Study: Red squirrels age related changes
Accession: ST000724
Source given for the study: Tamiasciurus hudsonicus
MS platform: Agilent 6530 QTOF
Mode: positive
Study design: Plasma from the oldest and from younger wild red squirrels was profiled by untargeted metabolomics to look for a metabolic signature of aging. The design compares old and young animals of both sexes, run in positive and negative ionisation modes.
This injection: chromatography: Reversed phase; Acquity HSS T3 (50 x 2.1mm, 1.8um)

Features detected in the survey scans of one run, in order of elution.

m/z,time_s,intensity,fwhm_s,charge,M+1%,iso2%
547.433,1383,8.2e3,6,-,-,-
672.440,1383,4.8e3,3,2,71,-
469.365,1383,4.6e3,3,-,-,-
694.457,1383,4.2e3,4,-,-,-
84.960,1383,2.4e4,7,-,-,-
99.969,1383,1.3e4,7,-,-,-
569.424,1383,1.0e4,6,-,-,-
409.241,1383,8.3e3,5,-,-,-
650.422,1383,7.7e3,4,2,50,-
628.416,1383,7.4e3,3,2,59,-
567.409,1383,5.2e3,4,-,-,-
142.990,1383,5.1e3,7,-,-,-
116.986,1383,4.1e3,6,-,-,-
309.211,1383,4.1e3,4,-,-,-
461.362,1383,4.0e3,5,1,36,-
626.429,1383,3.5e3,5,-,-,-
648.433,1383,3.4e3,3,-,-,-
279.231,1384,1.9e4,10,1,22,-
451.375,1384,1.2e4,9,1,33,-
790.560,1384,1.0e4,4,1,45,23
584.387,1384,9.8e3,3,2,57,-
409.238,1384,7.2e3,3,-,-,-
523.422,1384,6.9e3,4,-,-,-
605.474,1384,5.1e3,3,-,-,-
499.371,1384,4.9e3,9,-,-,-
603.914,1384,3.8e3,2,-,-,-
831.561,1384,3.1e3,5,-,-,-
350.239,1384,3.0e3,2,-,-,-
651.415,1384,2.1e4,5,1,40,47
644.411,1384,1.9e4,5,-,-,-
594.480,1384,1.4e4,12,-,-,-
639.458,1384,1.2e4,5,1,45,-
251.201,1384,9.6e3,3,1,21,-
559.438,1384,8.9e3,5,-,-,-
649.415,1384,8.1e3,5,-,-,-
433.364,1384,6.9e3,6,1,30,-
562.873,1384,5.8e3,2,-,-,-
405.371,1384,5.4e3,5,1,33,-
794.535,1384,4.1e3,3,1,54,-
640.544,1384,4.0e3,4,-,-,-
